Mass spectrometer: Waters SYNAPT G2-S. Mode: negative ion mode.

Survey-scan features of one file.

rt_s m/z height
40 245.043 1.4e4
41 197.808 5.8e4
41 195.811 3.9e4
41 199.805 2.4e4
41 201.802 4.7e3
41 300.048 3.8e3
42 162.839 2.2e4
42 160.842 2.1e4
42 164.836 6.8e3
43 124.008 4.5e5
43 271.004 1.6e5
43 79.957 2.2e4
43 166.018 1.7e4
43 432.087 1.7e4
43 249.022 1.5e4
43 307.073 1.3e4
43 418.000 1.1e4
43 214.049 9.5e3
43 286.060 8.3e3
43 564.996 7.8e3
43 195.051 7.5e3
43 242.080 6.6e3
43 152.002 6.5e3
43 381.109 6.3e3
43 704.096 5.9e3
43 168.043 5.9e3
43 726.078 5.7e3
43 909.142 4.2e3
43 181.029 4.1e3
43 253.050 4.0e3
43 748.060 3.9e3
43 308.098 3.9e3
44 146.046 4.1e4
44 199.038 1.9e4
44 102.056 1.2e4
44 256.050 1.1e4
44 132.030 6.0e3
44 202.036 5.4e3
44 580.970 5.1e3
44 145.062 4.9e3
44 178.018 4.2e3
44 727.965 4.0e3
46 275.032 2.2e4
46 135.031 2.0e4
46 293.042 6.7e3
46 297.070 5.7e3
47 167.021 1.2e5
47 128.035 7.2e4
47 330.046 4.2e4
47 267.073 1.8e4
47 286.977 1.2e4
47 133.015 9.8e3
47 239.067 9.2e3
47 115.004 5.7e3
48 187.042 1.1e4
48 180.067 9.5e3
49 277.059 1.2e4
49 240.049 1.1e4
49 130.062 9.9e3
49 283.113 9.1e3
49 230.065 8.1e3
49 281.086 6.0e3
49 200.055 5.8e3
49 216.049 5.5e3
49 257.076 4.6e3
49 118.051 4.2e3
50 201.038 6.0e4
50 89.025 3.6e4
50 260.057 1.1e4
50 228.085 1.1e4
50 148.044 4.1e3
50 88.041 3.8e3
51 157.012 1.9e4
51 116.072 5.5e3
51 198.050 4.1e3
52 154.062 1.3e4
52 292.986 5.9e3
52 184.059 4.8e3
53 224.999 4.4e3
54 112.986 4.2e4
54 248.960 2.6e4
54 180.973 1.4e4
54 264.934 1.2e4
54 332.921 1.1e4
54 316.947 1.1e4
54 400.908 6.7e3
54 348.895 6.0e3
54 416.882 5.7e3
54 484.869 5.6e3
54 468.896 4.4e3
54 568.830 4.2e3
54 384.935 3.8e3
54 500.843 3.8e3
54 552.856 3.8e3
63 201.038 8.7e3
64 167.021 1.0e5
64 128.035 4.6e4
64 279.060 4.5e4
64 330.046 4.2e4
64 135.031 3.9e4
64 124.015 7.3e3
64 286.055 6.4e3
64 92.026 5.8e3
64 240.049 5.8e3
64 346.054 4.2e3
65 151.027 4.0e5
65 108.020 2.0e4
65 302.050 1.7e4
66 325.041 4.5e4
66 263.040 4.4e3
74 180.067 4.5e4
74 333.143 1.6e4
74 383.122 1.2e4
74 405.104 7.8e3
74 202.049 6.1e3
74 248.054 5.3e3
74 163.040 4.2e3
74 292.080 4.2e3
77 242.101 5.9e3
83 345.134 4.7e3
86 283.164 7.3e4
86 430.222 4.7e3
93 267.073 3.2e4
93 420.148 7.7e3
93 436.240 6.6e3
93 589.315 5.1e3
93 657.302 4.0e3
94 130.088 4.3e4
94 198.075 1.6e4
94 504.227 6.6e3
94 572.214 4.0e3
96 260.045 5.2e3
113 174.956 4.9e3
119 112.986 6.2e3
137 283.068 1.1e4
152 368.033 4.0e3
156 164.072 9.5e4
156 351.132 9.3e4
156 232.059 3.0e4
156 147.045 1.7e4
156 538.192 9.6e3
156 606.179 7.1e3
156 725.252 5.0e3
156 674.166 4.2e3
156 555.093 4.1e3
157 294.029 6.7e3
157 487.106 5.9e3
157 419.119 5.7e3
157 413.102 4.4e3
163 572.113 3.8e3
175 374.086 4.1e3
183 218.103 1.6e4
183 286.090 6.6e3
200 323.088 8.3e3
219 203.083 5.2e4
219 271.070 2.8e4
219 225.065 1.5e4
219 429.154 8.1e3
219 293.052 5.8e3
230 190.051 4.6e3
231 281.112 1.6e4
231 259.130 8.1e3
231 349.099 5.6e3
235 415.230 4.2e3
246 315.096 4.4e3
251 188.093 6.6e3
255 134.047 4.6e3
259 213.964 4.8e3
263 211.018 4.9e3
293 112.986 8.0e3
296 174.956 8.6e3
297 248.960 6.0e3
311 743.403 4.0e3
325 202.109 2.1e4
325 270.096 4.8e3
329 615.345 5.6e3
335 316.947 4.6e3
341 236.093 1.2e4
359 270.077 6.2e3
360 500.268 4.0e3
362 514.297 2.9e4
362 536.279 4.8e3
363 604.267 5.2e3
363 506.269 3.8e3
364 321.043 1.7e4
364 337.038 7.1e3
365 838.385 6.2e3
365 676.335 6.1e3
366 349.002 4.5e3
371 530.277 4.0e3
373 251.049 4.4e3
373 359.124 3.8e3
374 297.134 1.2e4
375 241.073 4.2e3
378 209.079 1.2e4
378 187.098 1.0e4
380 360.148 2.2e4
383 660.339 8.8e3
383 436.222 4.4e3
385 510.251 6.1e3
